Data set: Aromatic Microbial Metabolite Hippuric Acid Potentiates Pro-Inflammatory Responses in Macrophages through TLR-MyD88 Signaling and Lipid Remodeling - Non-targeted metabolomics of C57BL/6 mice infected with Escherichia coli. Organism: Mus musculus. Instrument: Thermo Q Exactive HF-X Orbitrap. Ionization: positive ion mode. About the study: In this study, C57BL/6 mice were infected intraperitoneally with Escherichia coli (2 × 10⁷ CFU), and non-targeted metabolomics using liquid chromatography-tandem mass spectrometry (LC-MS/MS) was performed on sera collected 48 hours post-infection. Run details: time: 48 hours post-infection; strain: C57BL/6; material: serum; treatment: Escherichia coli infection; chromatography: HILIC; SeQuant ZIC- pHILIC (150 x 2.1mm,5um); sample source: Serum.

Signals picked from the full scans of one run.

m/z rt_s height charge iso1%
323.2587 79 4.4e5 - -
75.3030 79 4.3e5 - -
231.1386 79 4.3e5 - -
155.0860 79 4.3e5 - -
354.2647 79 4.1e5 - -
225.1643 79 4.0e5 - -
261.2218 79 3.9e5 - -
203.1436 79 3.7e5 - -
191.1799 79 3.7e5 - -
217.1228 79 3.7e5 - -
193.1592 79 3.6e5 - -
202.1677 79 3.5e5 - -
231.1750 79 3.5e5 - -
75.3037 79 3.4e5 - -
289.2167 79 3.0e5 - -
347.2588 79 2.9e5 - -
277.2168 80 4.2e6 1 18
263.2011 80 2.2e6 1 15
295.2274 80 1.4e6 1 24
249.1855 80 1.2e6 - -
271.2272 80 8.1e5 - -
275.2012 80 7.8e5 - -
251.2011 80 7.4e5 - -
521.6583 80 6.4e5 - -
217.1592 80 5.9e5 - -
293.2118 80 5.4e5 - -
482.1247 80 5.3e5 - -
424.3067 80 5.1e5 - -
275.1691 80 4.9e5 - -
339.2537 80 4.3e5 - -
288.2540 80 4.2e5 - -
432.1926 80 3.8e5 - -
235.2062 80 3.8e5 - -
330.2644 80 3.6e5 - -
356.2801 80 2.9e5 - -
239.2011 80 2.8e5 - -
79.3841 81 3.8e6 - -
297.2432 81 1.6e6 1 20
313.2742 81 1.4e6 - -
319.2275 81 1.4e6 - -
647.4598 81 9.4e5 - -
689.3196 81 8.3e5 1 35
163.1121 81 7.6e5 - -
253.2168 81 4.6e5 - -
267.1960 81 4.5e5 - -
181.1592 81 2.7e5 - -
529.2557 82 5.4e6 1 26
663.4551 82 4.1e6 1 48
498.8047 82 3.3e6 2 55
107.0495 82 3.2e6 - -
585.3183 82 3.1e6 1 34
79.4956 82 2.6e6 - -
259.1698 82 2.3e6 1 17
337.2742 82 2.0e6 1 20
363.1920 82 2.0e6 - -
680.4816 82 1.9e6 1 48
178.6155 82 1.9e6 - -
79.4963 82 1.7e6 - -
178.6180 82 1.6e6 - -
339.2900 82 1.6e6 1 19
427.2651 82 1.5e6 3 56
351.2439 82 1.4e6 3 66
265.1804 82 1.2e6 - -
634.5420 82 1.1e6 - -
141.0663 82 9.7e5 - -
332.2802 82 9.0e5 - -
610.5418 82 8.8e5 - -
268.1549 82 8.7e5 - -
178.8663 82 8.3e5 - -
447.3841 82 8.3e5 - -
682.5421 82 8.2e5 - -
311.2586 82 7.2e5 - -
712.4545 82 7.1e5 - -
219.1749 82 6.6e5 - -
178.8688 82 6.5e5 - -
483.6477 82 6.4e5 - -
445.3683 82 6.4e5 - -
640.3946 82 6.3e5 - -
315.2537 82 5.9e5 - -
658.5416 82 5.7e5 - -
713.4614 82 5.7e5 - -
415.3213 82 5.1e5 - -
320.7008 82 5.1e5 - -
337.2379 82 4.9e5 - -
242.1756 82 4.5e5 - -
292.4437 82 4.1e5 - -
455.1821 82 4.0e5 - -
283.2638 82 3.4e5 - -
744.5557 82 2.9e5 - -
294.8618 84 4.1e6 3 50
79.3849 84 3.9e6 - -
357.2152 84 3.5e6 2 41
654.3332 84 3.4e6 1 40
637.3066 84 3.0e6 1 32
730.4651 84 2.7e6 1 39
599.3914 84 2.5e6 1 33
389.2545 84 2.1e6 3 104
485.2906 84 1.9e6 1 31
272.1862 84 1.9e6 - -
502.3174 84 1.9e6 1 36
391.2850 84 1.8e6 1 26
332.8722 84 1.8e6 3 50
425.7756 84 1.7e6 2 50
506.2295 84 1.3e6 1 32
371.1019 84 1.3e6 - -
372.2205 84 1.1e6 2 37
583.3781 84 1.1e6 2 71
399.2512 84 7.2e5 - -
526.3623 84 6.1e5 - -
463.8024 84 5.1e5 - -
313.2378 84 5.1e5 - -
362.9877 84 4.5e5 - -
379.2283 84 4.3e5 - -
207.1749 84 4.3e5 - -
355.0705 84 4.1e5 - -
341.3057 84 3.7e5 - -
299.0624 84 3.7e5 - -
445.1208 84 3.7e5 - -
309.5371 84 3.5e5 - -
567.3652 84 2.9e5 - -
237.1491 85 5.2e6 1 14
384.7728 85 4.0e6 2 60
256.8510 85 2.3e6 3 54
181.0864 85 2.2e6 - -
223.0642 85 1.9e6 - -
322.2125 85 1.3e6 2 34
451.3190 85 1.2e6 1 26
430.2444 85 1.1e6 - -
297.0831 85 1.0e6 - -
251.0473 85 8.1e5 - -
675.3038 85 7.8e5 - -
379.2848 85 7.5e5 - -
517.3316 85 5.6e5 - -
420.3114 85 5.2e5 - -
482.2944 85 4.7e5 - -
389.1123 85 3.7e5 - -
396.3116 85 3.4e5 - -
190.0719 85 3.1e5 - -
319.2636 85 3.0e5 - -
255.1596 86 4.3e6 1 13
325.1400 86 3.7e6 1 16
317.2481 86 3.5e6 1 20
464.2839 86 1.5e6 1 34
381.2026 86 1.4e6 1 24
151.1485 86 7.0e5 - -
403.2849 86 5.5e5 - -
341.2481 86 5.3e5 - -
373.3149 86 4.6e5 - -
374.3272 86 4.5e5 - -
293.2481 86 4.3e5 - -
285.2905 86 4.1e5 - -
269.2117 86 3.6e5 - -
269.2479 86 3.6e5 - -
205.0864 86 3.5e5 - -
329.1501 86 3.4e5 - -
259.1910 86 3.4e5 - -
414.3222 86 3.4e5 - -
326.2696 86 3.1e5 - -
353.2693 86 2.7e5 - -
454.2921 87 4.2e6 1 24
263.2375 87 2.3e6 - -
355.2849 87 2.0e6 1 20
357.3005 87 7.8e5 - -
265.2531 87 6.7e5 - -
315.2048 87 4.5e5 - -
460.2550 87 4.0e5 - -
287.2375 87 3.2e5 - -
94.0636 87 3.1e5 - -
84.2850 88 7.1e5 - -
202.1443 88 7.1e5 - -
387.1935 88 6.1e5 - -
281.1389 88 4.6e5 - -
227.2011 88 3.7e5 - -
105.0338 88 3.6e5 - -
733.5584 88 3.5e5 - -
735.5743 88 3.5e5 - -
390.3220 88 3.4e5 - -
189.6407 88 3.4e5 - -
327.2536 88 3.3e5 - -
189.6433 88 2.7e5 - -
415.2122 89 3.1e6 1 26
419.7755 89 1.5e6 2 38
84.2842 89 1.1e6 - -
387.1809 89 9.9e5 - -
244.1549 89 7.3e5 - -
335.2222 89 4.8e5 - -
350.2073 89 4.3e5 - -
84.3957 89 4.0e5 - -
326.3059 89 4.0e5 - -
353.2329 89 3.9e5 - -
254.1029 89 3.2e5 - -
297.2066 89 2.9e5 - -
404.2075 90 8.7e5 - -
621.3045 90 6.8e5 - -
583.2563 90 5.6e5 - -
432.2390 90 5.0e5 - -
280.5206 90 4.6e5 - -
288.2538 90 4.3e5 - -
277.1804 90 3.3e5 - -
191.1435 90 3.0e5 - -
246.1705 91 7.9e5 - -
295.1910 91 5.6e5 - -
281.1753 91 4.6e5 - -
200.1286 91 3.5e5 - -
109.1015 92 2.9e6 - -
363.2171 92 1.8e6 1 25
211.1334 92 9.6e5 - -
734.5710 92 8.3e5 - -
209.1541 92 7.2e5 - -
99.0807 92 6.7e5 - -
121.0651 92 5.8e5 - -
269.1752 92 5.5e5 - -
165.1279 92 4.5e5 - -
255.1959 92 3.1e5 - -
167.1435 92 3.1e5 - -
123.1172 94 1.8e6 - -
239.1647 94 1.2e6 - -
209.1177 94 1.0e6 - -
188.1286 94 8.6e5 - -
284.2953 94 8.5e5 - -
245.2269 94 7.1e5 - -
95.0494 94 4.7e5 - -
179.1435 94 4.5e5 - -
213.1126 94 4.4e5 - -
225.1854 94 4.4e5 - -
264.2408 94 4.3e5 - -
320.2073 94 3.6e5 - -
211.1698 94 3.3e5 - -
297.1702 94 2.9e5 - -
121.1015 95 2.4e6 - -
139.1121 95 1.1e6 - -
253.1439 95 9.2e5 - -
241.1803 95 5.0e5 - -
129.0913 95 5.0e5 - -
127.1121 95 4.4e5 - -
325.2015 95 4.1e5 - -
197.1541 95 4.1e5 - -
283.1909 95 3.8e5 - -
288.1810 95 3.5e5 - -
244.1911 95 3.3e5 - -
279.1960 95 2.8e5 - -
257.1752 95 2.8e5 - -
249.1490 95 2.7e5 - -
157.1228 95 2.7e5 - -
177.1279 96 5.9e5 - -
213.1490 96 5.3e5 - -
85.0650 96 3.9e5 - -
235.1334 96 3.7e5 - -
207.1021 96 2.8e5 - -
301.1188 97 1.3e6 - -
333.1450 97 9.6e5 - -
253.1802 97 4.7e5 - -
309.2065 97 4.3e5 - -
246.1342 97 3.9e5 - -
243.6851 98 3.0e6 2 15
111.0807 98 2.0e6 - -
153.0914 98 1.2e6 - -
99.0443 98 1.1e6 - -
315.1344 98 9.6e5 - -
149.0601 98 8.4e5 - -
225.1490 98 8.0e5 - -
239.1284 98 6.0e5 - -
241.1439 98 5.4e5 - -
255.1132 98 4.9e5 - -
111.0444 98 4.6e5 - -
221.1177 98 3.7e5 - -
107.0706 98 3.3e5 - -
263.1647 98 3.2e5 - -
83.0494 98 3.1e5 - -
137.0965 99 1.5e6 - -
101.0600 99 1.3e6 - -
280.1863 99 6.8e5 - -
251.1647 99 4.8e5 - -
251.1283 99 4.6e5 - -
169.1267 99 3.4e5 - -
361.2743 100 1.4e6 1 26
195.1385 100 1.0e6 - -
197.1177 100 9.0e5 - -
346.2231 100 7.5e5 - -
193.1390 100 3.9e5 - -
318.1917 100 3.8e5 - -
348.2021 100 3.3e5 - -
316.2124 101 5.4e6 1 17
97.0651 101 3.5e6 - -
704.5798 101 2.1e6 - -
141.0914 101 1.8e6 - -
109.0651 101 1.7e6 - -
227.1282 101 1.4e6 - -
485.3594 101 1.3e6 1 32
113.0600 101 8.8e5 - -
732.5551 101 8.6e5 - -
603.2942 101 7.0e5 - -
223.1334 101 6.2e5 - -
195.1021 101 6.1e5 - -
169.1227 101 6.1e5 - -
210.1130 101 6.0e5 - -
689.5603 101 5.5e5 - -
570.2837 101 5.2e5 - -
347.1608 101 5.2e5 - -
157.0863 101 5.0e5 - -
248.1498 101 4.7e5 - -
211.0970 101 4.5e5 - -
131.0706 101 4.3e5 - -
151.0758 101 4.2e5 - -
531.3107 101 4.2e5 - -
232.1549 101 4.2e5 - -
433.3320 101 3.8e5 - -
410.3271 101 3.6e5 - -
269.1388 101 3.4e5 - -
255.1232 101 2.8e5 - -
57.8146 103 4.7e6 - -
169.0863 103 2.8e6 1 11
184.0609 103 1.5e6 - -
155.1070 103 1.4e6 - -
546.2836 103 9.8e5 - -
125.0965 103 9.8e5 - -
731.6076 103 8.6e5 1 60
171.1020 103 7.4e5 - -
125.0601 103 7.0e5 - -
304.1760 103 4.9e5 - -
186.1129 103 4.8e5 - -
528.3097 103 4.7e5 - -
357.2793 103 4.5e5 - -
478.1984 103 3.6e5 - -
293.1752 103 3.3e5 - -
276.1448 103 3.1e5 - -
278.1862 104 4.9e6 2 34
58.0385 104 1.7e6 - -
701.5606 104 1.0e6 1 41
362.7595 104 8.1e5 - -
267.1596 104 6.7e5 - -
274.1653 104 5.7e5 - -
228.1964 104 5.2e5 - -
336.2022 104 5.1e5 - -
229.1440 104 5.1e5 - -
299.1396 104 4.7e5 - -
729.5917 104 4.7e5 - -
290.1603 104 4.6e5 - -
195.0884 104 4.2e5 - -
360.2386 104 3.7e5 - -
703.5762 105 4.9e6 - -
104.1072 105 2.9e6 - -
115.0757 105 2.1e6 - -
181.1227 105 1.6e6 - -
298.1146 105 1.4e6 - -
215.1283 105 1.0e6 - -
555.3650 105 9.2e5 1 39
278.1603 105 8.4e5 - -
256.1185 105 8.2e5 - -
151.1121 105 8.2e5 - -
199.1334 105 8.1e5 - -
178.0867 105 7.6e5 - -
260.1498 105 6.5e5 - -
705.5819 105 5.4e5 - -
271.1545 105 5.2e5 - -
183.1384 105 4.2e5 - -
225.1126 105 4.2e5 - -
283.1545 105 3.8e5 - -
98.0684 105 3.7e5 - -
570.3566 106 1.6e6 - -
262.1654 106 1.5e6 - -
139.0757 106 1.3e6 - -
248.0956 106 7.5e5 - -
504.3096 106 6.8e5 - -
266.1603 106 5.8e5 - -
452.3741 106 5.2e5 - -
188.0744 106 5.2e5 - -
292.1759 106 4.1e5 - -
114.0665 106 3.6e5 - -
480.2788 107 2.8e6 1 30
183.1021 107 1.8e6 1 14
428.3742 107 1.6e6 - -
498.2894 107 1.3e6 - -
63.2593 107 9.5e5 - -
538.3876 107 9.0e5 - -
224.0922 107 5.8e5 - -
276.1812 107 4.9e5 - -
438.2986 107 4.8e5 - -
363.2613 107 4.2e5 - -
243.1232 107 4.1e5 - -
590.3230 107 3.8e5 - -
55.8094 107 3.7e5 - -
289.1188 107 3.6e5 - -
187.0969 107 3.2e5 - -
188.1650 107 3.1e5 - -
302.1967 108 5.4e6 1 15
533.3264 108 4.4e6 1 33
58.2624 108 3.4e6 - -
480.3094 108 3.3e6 1 25
63.1478 108 3.2e6 - -
58.2629 108 3.0e6 - -
462.2680 108 2.7e6 1 36
58.0385 108 2.7e6 - -
63.1483 108 2.6e6 - -
347.2222 108 2.4e6 1 22
500.2779 108 1.6e6 1 36
156.1119 108 1.6e6 - -
149.1176 108 1.5e6 - -
448.3430 108 1.4e6 - -
131.0912 108 1.3e6 - -
